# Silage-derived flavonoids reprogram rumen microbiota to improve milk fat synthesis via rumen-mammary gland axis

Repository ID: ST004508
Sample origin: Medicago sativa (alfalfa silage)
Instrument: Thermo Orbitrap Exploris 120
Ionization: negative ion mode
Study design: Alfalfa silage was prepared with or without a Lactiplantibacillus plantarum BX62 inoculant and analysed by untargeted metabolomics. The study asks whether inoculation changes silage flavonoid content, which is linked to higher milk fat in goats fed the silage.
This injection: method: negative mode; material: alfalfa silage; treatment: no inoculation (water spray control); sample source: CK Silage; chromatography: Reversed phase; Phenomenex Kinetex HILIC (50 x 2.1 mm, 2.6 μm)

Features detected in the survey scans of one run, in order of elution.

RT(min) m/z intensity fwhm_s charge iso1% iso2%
3.76 390.1002 1.6e6 4 - - -
3.76 281.1384 1.5e6 4 - - -
3.76 365.1595 1.5e6 4 - - -
3.76 695.3183 1.0e6 2 - - -
3.77 507.2503 8.4e6 4 2 55 -
3.77 624.2870 8.1e6 5 2 78 -
3.77 434.0896 4.5e6 4 1 23 -
3.77 681.4194 3.0e6 3 1 42 -
3.77 1017.5209 1.1e6 9 - - -
3.77 964.4918 8.2e6 3 2 98 -
3.77 314.1958 4.4e6 3 1 20 -
3.77 398.2109 4.0e6 4 2 42 -
3.77 255.1590 3.2e6 3 - - -
3.77 956.9784 3.1e6 3 - - -
3.77 269.1745 2.9e6 5 - - -
3.77 625.2900 2.5e6 4 - - -
3.77 444.2591 2.5e6 5 - - -
3.77 925.4770 2.0e6 4 1 63 -
3.77 205.1224 2.0e6 3 - - -
3.77 671.3056 1.8e6 3 - - -
3.77 935.4722 1.2e6 6 2 77 -
3.78 393.2405 4.5e6 3 1 34 27
3.78 1015.5014 3.1e6 5 1 63 -
3.78 420.2586 2.4e6 3 - - -
3.78 1015.9905 2.3e6 3 2 86 -
3.78 357.2633 2.2e6 3 - - -
3.78 943.4701 2.1e6 4 - - -
3.78 434.7233 2.0e6 5 - - -
3.78 1007.4537 1.9e6 4 - - -
3.78 649.3934 1.8e6 4 1 40 -
3.78 415.0806 1.8e6 3 - - -
3.78 687.1686 1.6e6 2 - - -
3.78 685.4837 9.6e5 3 - - -
3.79 397.2031 2.4e6 4 2 56 -
3.79 448.2354 2.2e6 3 - - -
3.79 311.0543 1.9e6 3 - - -
3.79 374.1949 1.6e6 3 - - -
3.79 411.2014 1.4e6 4 - - -
3.79 1059.4970 1.3e6 5 - - -
3.79 927.9593 1.1e6 2 - - -
3.79 107.9441 1.1e6 3 - - -
3.79 1009.4523 1.1e6 3 - - -
3.79 933.4383 1.0e6 2 2 88 -
3.79 942.4676 3.1e6 5 2 77 -
3.79 431.2634 2.3e6 12 - - -
3.79 974.4919 1.7e6 3 - - -
3.79 883.4452 1.5e6 4 2 105 -
3.79 948.4830 1.4e6 3 2 87 -
3.79 388.1963 1.3e6 7 - - -
3.79 943.9655 1.1e6 1 - - -
3.79 284.0915 1.1e6 3 - - -
3.79 423.1679 1.0e6 10 - - -
3.80 415.1624 4.2e6 7 1 18 -
3.80 963.4850 3.5e6 3 2 106 -
3.80 112.9875 3.3e6 3 - - -
3.80 795.4130 3.2e6 4 1 52 -
3.80 273.1694 2.1e6 3 - - -
3.80 290.1420 1.7e6 5 - - -
3.80 165.1276 1.7e6 3 - - -
3.80 463.0853 1.6e6 11 - - -
3.80 163.0401 1.5e6 5 - - -
3.80 555.3523 1.3e6 3 - - -
3.80 683.3978 1.2e6 5 - - -
3.80 501.3210 1.1e6 3 - - -
3.80 803.4475 1.1e6 1 - - -
3.80 664.3754 1.0e6 11 - - -
3.80 685.1164 9.6e5 4 - - -
3.80 426.2842 5.7e6 4 1 25 -
3.80 695.4345 3.9e6 3 1 45 -
3.80 795.9344 2.6e6 3 1 32 -
3.80 209.1173 2.6e6 4 - - -
3.80 348.1795 2.2e6 3 - - -
3.80 843.4345 1.8e6 6 - - -
3.80 354.0606 1.8e6 12 1 31 -
3.81 898.4533 5.0e6 3 2 80 -
3.81 947.6063 3.2e6 3 1 63 -
3.81 599.0808 2.9e6 3 1 40 -
3.81 913.4392 2.4e6 4 1 60 -
3.81 251.1278 2.0e6 6 - - -
3.81 655.3610 1.7e6 3 1 45 -
3.81 621.2161 1.1e6 12 - - -
3.82 326.2044 6.9e6 24 - - -
3.82 244.1543 5.6e6 3 - - -
3.82 283.1540 4.9e6 3 1 15 -
3.82 361.1769 4.2e6 8 - - -
3.82 507.0916 1.9e6 8 - - -
3.82 475.1230 1.8e6 4 - - -
3.82 414.2186 1.7e6 4 - - -
3.82 671.3907 1.6e6 3 - - -
3.82 389.1223 1.4e6 4 - - -
3.82 323.0790 1.4e6 5 - - -
3.82 173.1175 1.3e6 3 - - -
3.82 249.1111 1.1e6 7 - - -
3.82 603.2963 1.0e6 13 - - -
3.82 405.0838 1.7e6 5 - - -
3.82 890.4562 1.7e6 3 2 100 -
3.82 722.4042 1.5e6 3 2 68 -
3.82 363.1756 1.2e6 6 - - -
3.82 557.3678 1.1e6 3 - - -
3.83 949.6200 2.8e6 4 1 58 22
3.83 825.9261 2.5e6 3 - - -
3.83 317.1953 2.2e6 4 - - -
3.83 565.1908 1.5e6 7 - - -
3.83 337.1641 1.1e6 12 - - -
3.83 249.1247 9.7e5 3 - - -
3.83 299.1849 3.7e6 3 1 20 -
3.83 649.2121 3.2e6 5 1 33 -
3.83 581.2873 2.5e6 4 2 80 -
3.83 818.4347 2.0e6 3 2 80 -
3.83 259.1901 1.9e6 3 - - -
3.83 179.1068 1.9e6 3 - - -
3.83 891.4621 1.8e6 6 2 79 -
3.83 781.4351 1.6e6 4 1 41 -
3.83 309.1000 1.4e6 5 - - -
3.83 503.3360 1.3e6 3 - - -
3.83 617.2213 1.3e6 6 - - -
3.83 677.3516 1.1e6 5 - - -
3.83 672.8795 1.0e6 2 2 84 -
3.83 685.3827 1.0e6 2 2 67 -
3.83 438.2846 9.6e5 10 - - -
3.84 752.3931 3.7e6 4 2 50 -
3.84 602.2921 2.4e6 10 - - -
3.84 745.4062 2.3e6 3 2 74 -
3.84 594.2770 2.3e6 9 2 68 -
3.84 969.4654 1.7e6 4 - - -
3.84 499.1804 1.6e6 3 - - -
3.84 1007.5900 1.3e6 4 1 50 -
3.84 817.4271 1.1e6 4 2 110 -
3.84 271.1900 1.0e6 7 - - -
3.85 377.1585 4.9e6 3 1 22 -
3.85 429.1571 3.4e6 3 1 28 -
3.85 679.4363 2.3e6 4 1 34 -
3.85 74.3805 2.3e6 1 - - -
3.85 265.1433 2.2e6 3 - - -
3.85 681.4521 1.8e6 4 1 43 -
3.85 995.6245 1.8e6 3 1 60 -
3.85 517.3152 1.6e6 3 - - -
3.85 993.6111 1.5e6 4 1 52 -
3.85 679.8685 1.0e6 2 - - -
3.85 705.3854 9.7e5 3 - - -
3.85 608.3779 4.7e6 2 1 33 -
3.85 375.0709 1.7e6 8 2 34 -
3.85 1009.6053 1.6e6 3 - - -
3.85 503.2477 1.6e6 15 - - -
3.85 788.4058 1.3e6 3 - - -
3.85 693.3465 1.3e6 4 - - -
3.85 411.2352 1.1e6 5 - - -
3.85 793.3977 1.1e6 4 - - -
3.85 672.3765 9.8e5 2 - - -
3.86 305.0476 2.1e6 4 - - -
3.86 617.4604 2.0e6 2 - - -
3.86 508.7598 1.2e6 3 - - -
3.86 425.2161 1.1e6 4 - - -
3.86 970.4695 1.1e6 6 - - -
3.87 353.1950 4.4e6 5 - - -
3.87 569.0701 3.8e6 3 1 39 -
3.87 606.3622 3.7e6 4 1 38 -
3.87 217.0413 3.2e6 5 - - -
3.87 261.0578 2.8e6 4 - - -
3.87 390.2385 2.7e6 3 - - -
3.87 359.1771 2.4e6 20 - - -
3.87 381.2762 2.2e6 3 - - -
3.87 517.0968 2.1e6 5 1 28 -
3.87 323.1980 1.8e6 3 - - -
3.87 699.4659 1.6e6 3 1 46 -
3.87 715.3781 1.2e6 3 2 105 -
3.87 260.1278 1.1e6 3 - - -
3.87 321.1696 7.0e6 3 1 21 -
3.87 405.3205 5.7e6 3 1 25 -
3.87 74.3808 4.7e6 3 - - -
3.87 74.4923 1.6e6 3 - - -
3.87 338.1714 1.5e6 7 2 37 -
3.87 499.3043 1.5e6 3 - - -
3.87 414.2846 1.4e6 5 - - -
3.87 602.7941 1.2e6 6 - - -
3.87 360.0158 1.1e6 4 - - -
3.87 710.4040 1.1e6 2 2 48 -
3.88 751.3878 4.7e6 4 - - -
3.88 627.2784 2.9e6 3 1 34 -
3.88 637.4294 1.7e6 4 1 38 -
3.88 1013.4930 1.4e6 5 1 74 -
3.88 441.2839 1.2e6 10 - - -
3.88 491.1180 1.1e6 3 - - -
3.88 447.6950 9.7e5 14 - - -
3.88 327.1905 4.7e6 3 1 24 -
3.88 711.3931 3.6e6 4 1 46 -
3.88 677.4221 2.6e6 3 1 39 -
3.88 477.0812 1.7e6 4 - - -
3.88 330.2244 1.7e6 2 - - -
3.88 397.2210 1.4e6 9 - - -
3.88 327.2566 1.0e6 7 - - -
3.88 134.8940 9.5e5 16 - - -
3.89 506.2431 5.6e6 4 2 61 -
3.89 251.1642 4.5e6 3 1 14 -
3.89 823.4080 2.5e6 4 1 54 -
3.89 639.2540 2.5e6 6 - - -
3.89 444.2592 1.9e6 4 - - -
3.89 312.2152 1.8e6 3 - - -
3.89 353.6964 1.6e6 5 - - -
3.89 564.2795 1.0e6 6 - - -
3.89 328.2452 1.0e6 6 - - -
3.89 487.1983 1.0e6 3 - - -
3.90 809.4298 6.0e6 4 1 41 -
3.90 484.2477 3.8e6 4 2 51 -
3.90 599.2723 1.2e6 11 - - -
3.90 675.3427 1.1e6 5 2 57 -
3.90 439.2306 9.7e5 7 - - -
3.90 640.3464 2.5e6 3 1 45 -
3.90 213.1122 1.7e6 3 - - -
3.90 326.1956 1.5e6 3 - - -
3.90 432.0743 1.1e6 5 - - -
3.90 417.2117 1.1e6 8 - - -
3.90 311.0542 1.0e6 3 - - -
3.90 405.2037 9.8e5 5 - - -
3.91 763.3517 5.0e6 30 1 45 -
3.91 927.4936 4.9e6 4 1 39 17
3.91 1043.5029 4.1e6 5 1 59 24
3.91 211.1330 4.1e6 4 - - -
3.91 283.1901 3.4e6 4 1 16 -
3.91 297.1692 2.5e6 8 - - -
3.91 779.4188 1.8e6 6 1 46 -
3.91 207.1380 1.6e6 3 - - -
3.91 533.2473 1.6e6 5 2 67 -
3.91 520.2402 1.5e6 4 2 66 -
3.91 633.3978 1.4e6 5 1 46 -
3.91 911.4647 1.2e6 3 1 79 -
3.91 853.4188 1.0e6 5 2 102 -
3.91 854.4474 9.8e5 3 2 77 -
3.91 228.1594 5.8e6 3 1 18 -
3.91 129.0915 3.5e6 3 - - -
3.91 393.1934 3.0e6 5 - - -
3.91 497.2044 2.8e6 6 1 26 -
3.91 267.1591 2.7e6 3 - - -
3.91 357.1904 2.6e6 4 - - -
3.91 1000.4997 2.3e6 3 2 69 -
3.91 575.2686 1.7e6 4 - - -
3.91 639.7554 1.5e6 6 2 48 -
3.91 1044.0043 1.1e6 3 - - -
3.91 511.1591 1.1e6 4 - - -
3.91 389.2064 1.1e6 4 - - -
3.91 369.1897 9.9e5 7 - - -
3.92 785.4663 2.8e6 3 1 46 -
3.92 395.2089 2.3e6 4 - - -
3.92 609.2436 2.3e6 5 2 50 -
3.92 377.2445 1.4e6 4 - - -
3.92 419.2159 1.2e6 2 - - -
3.92 141.0914 9.7e5 3 - - -
3.93 573.7548 5.0e6 6 2 37 -
3.93 429.2477 4.5e6 4 1 21 -
3.93 601.2877 3.8e6 6 - - -
3.93 271.1539 3.0e6 5 - - -
3.93 209.0939 2.5e6 5 - - -
3.93 543.2418 2.3e6 5 2 55 -
3.93 867.4340 2.2e6 4 2 58 -
3.93 999.4746 2.2e6 3 2 123 -
3.93 993.4773 2.1e6 4 - - -
3.93 253.1434 1.9e6 4 - - -
3.93 359.2784 1.9e6 5 - - -
3.93 428.3004 1.7e6 4 - - -
3.93 343.2836 1.7e6 3 - - -
3.93 459.2578 1.7e6 10 - - -
3.93 271.0599 1.6e6 3 - - -
3.93 1087.4900 1.5e6 5 1 68 -
3.93 941.4649 1.4e6 5 2 59 -
3.93 205.1223 1.4e6 3 - - -
3.93 311.2115 1.3e6 4 - - -
3.93 411.2185 1.3e6 4 2 48 -
3.93 443.2270 1.3e6 8 - - -
3.93 1021.4712 1.1e6 4 2 160 -
3.93 379.2602 8.3e6 3 1 20 32
3.93 956.9789 5.8e6 3 1 29 -
3.93 343.1661 4.2e6 5 1 23 31
3.93 341.2315 3.9e6 6 1 21 -
3.93 401.2890 3.4e6 4 1 23 -
3.93 341.1508 2.5e6 3 - - -
3.93 249.1485 2.3e6 5 - - -
3.93 415.0654 1.9e6 5 - - -
3.93 235.1329 1.5e6 6 - - -
3.93 320.1519 1.3e6 3 - - -
3.93 617.4031 1.3e6 5 - - -
3.93 609.1227 1.3e6 3 - - -
3.93 615.3876 1.2e6 4 - - -
3.93 589.2914 1.1e6 2 2 81 -
3.93 368.1693 1.1e6 3 - - -
3.94 955.9551 5.4e6 3 2 178 -
3.94 255.0652 2.0e6 3 - - -
3.94 802.4220 1.7e6 4 2 100 -
3.94 406.2790 1.7e6 4 - - -
3.94 934.4746 1.4e6 3 1 56 -
3.94 671.3900 1.1e6 3 - - -
3.94 573.2532 8.1e6 6 1 22 -
3.94 426.2841 5.6e6 4 - - -
3.94 295.1539 4.7e6 3 1 17 -
3.94 495.2103 2.5e6 4 2 61 -
3.94 659.4711 2.4e6 3 1 37 -
3.94 898.4493 2.4e6 5 - - -
3.94 1026.4843 2.0e6 3 2 116 -
3.94 635.4134 1.6e6 4 - - -
3.94 370.1852 1.6e6 3 - - -
3.94 281.1746 1.4e6 17 - - -
3.94 868.4367 1.4e6 4 - - -
3.94 359.6787 1.3e6 13 - - -
3.94 429.1571 1.2e6 3 - - -
3.94 485.7387 1.2e6 6 - - -
3.94 639.4448 1.1e6 7 - - -
3.94 994.4809 1.1e6 4 1 68 -
3.95 392.2272 7.8e6 4 1 21 -
3.95 365.2083 7.5e6 6 1 20 33
3.95 283.0599 4.4e6 4 1 18 -
3.95 381.1719 1.2e6 6 - - -
3.95 926.4513 1.1e6 3 2 136 -
3.95 536.2331 1.1e6 4 2 67 -
3.95 1097.5132 1.1e6 3 1 69 -
3.96 463.2238 4.3e6 4 2 57 -
3.96 661.4866 1.3e6 3 - - -
3.96 933.4373 1.2e6 3 2 115 -
3.96 404.2106 1.2e6 6 - - -
3.96 911.4232 5.7e6 4 1 48 16
3.96 897.4457 5.1e6 4 - - -
3.96 357.2630 4.0e6 5 1 25 -
3.96 453.1417 3.4e6 5 1 19 -
3.96 925.4777 2.7e6 4 1 39 -
3.96 319.1538 2.1e6 5 - - -
3.96 419.2421 1.2e6 3 - - -
3.96 644.3025 1.1e6 4 - - -
3.96 411.1310 1.1e6 7 - - -
3.96 314.2687 9.9e5 4 - - -
3.96 1004.4692 9.9e5 2 2 80 -
3.97 350.2451 5.5e6 6 1 21 34
3.97 253.0493 4.2e6 3 1 21 -
3.97 322.2011 2.5e6 3 - - -
3.97 394.2435 1.9e6 4 - - -
3.97 781.4353 1.9e6 4 1 45 -
3.97 449.3257 1.5e6 3 - - -
3.97 553.4087 1.3e6 3 - - -
3.98 829.4559 7.7e6 6 1 48 16
3.98 474.2843 7.1e6 4 1 28 -
3.98 237.1485 6.8e6 3 1 16 -
3.98 414.2242 6.6e6 5 2 45 -
3.98 448.2189 5.0e6 5 2 55 -
3.98 257.1747 2.8e6 5 - - -
3.98 273.1694 1.1e6 7 - - -
3.98 362.1958 1.1e6 3 - - -
3.98 529.2645 1.0e6 4 - - -
3.98 291.1954 6.1e6 6 1 22 -
3.98 447.0948 3.5e6 5 1 24 -
3.98 367.2240 2.9e6 4 - - -
3.98 330.0062 1.4e6 5 - - -
3.98 449.2526 1.3e6 7 - - -
3.98 267.1954 1.0e6 3 - - -
3.98 333.1669 9.8e5 2 - - -
3.99 503.3359 6.6e6 3 1 32 -
3.99 239.0586 4.2e6 3 - - -
3.99 223.0274 3.3e6 3 - - -
3.99 347.1978 3.2e6 6 1 21 32
3.99 404.2997 1.4e6 4 - - -
3.99 459.2040 1.3e6 5 - - -
3.99 227.0703 4.5e6 3 1 18 -
3.99 262.1437 4.4e6 3 1 16 -
3.99 313.1644 2.6e6 3 - - -
3.99 421.2579 1.5e6 4 - - -
3.99 405.2029 1.3e6 4 - - -
3.99 330.1746 1.0e6 4 - - -
4.00 227.1642 7.3e6 3 1 11 -
4.00 955.4912 5.0e6 4 - - -
4.00 695.4343 3.7e6 4 1 41 -
4.00 287.1641 3.1e6 3 1 20 -
4.00 569.4039 1.7e6 4 1 40 -
4.00 303.0863 1.5e6 3 - - -
4.00 545.3606 1.4e6 4 1 39 -
4.00 73.9369 1.2e6 3 - - -
4.01 634.3880 3.8e6 3 2 71 -
4.01 549.3780 2.5e6 4 1 39 -
4.01 492.2230 1.5e6 5 - - -
4.01 459.1852 1.1e6 5 - - -
4.01 751.3882 3.2e6 5 1 47 18
4.01 678.3956 1.6e6 4 2 81 -
4.01 581.2618 1.4e6 13 - - -
4.01 587.2244 1.2e6 3 - - -
4.01 913.6012 1.2e6 2 - - -
4.02 343.1665 6.5e6 3 1 21 32
4.02 550.2505 4.1e6 5 2 54 -
4.02 387.2372 3.8e6 3 1 24 -
4.02 370.1855 2.3e6 3 - - -
4.02 475.2246 1.7e6 4 2 56 -
4.02 421.1156 1.2e6 4 - - -
4.02 499.3055 1.2e6 3 - - -
4.02 183.1018 1.2e6 5 - - -
4.02 611.2698 1.1e6 2 - - -
4.02 407.2191 1.1e6 4 - - -
4.02 809.9310 9.9e5 3 - - -
4.02 663.8748 9.5e5 3 - - -
4.02 491.2192 7.9e6 4 2 56 -
4.02 423.2736 3.4e6 3 1 24 -
4.02 299.1852 2.6e6 3 1 20 -
4.02 498.2455 1.7e6 5 2 55 -
4.02 477.1175 1.2e6 3 - - -
4.02 73.7089 1.1e6 4 - - -
4.02 707.8817 1.0e6 3 - - -
4.03 340.2113 7.8e6 3 1 19 -
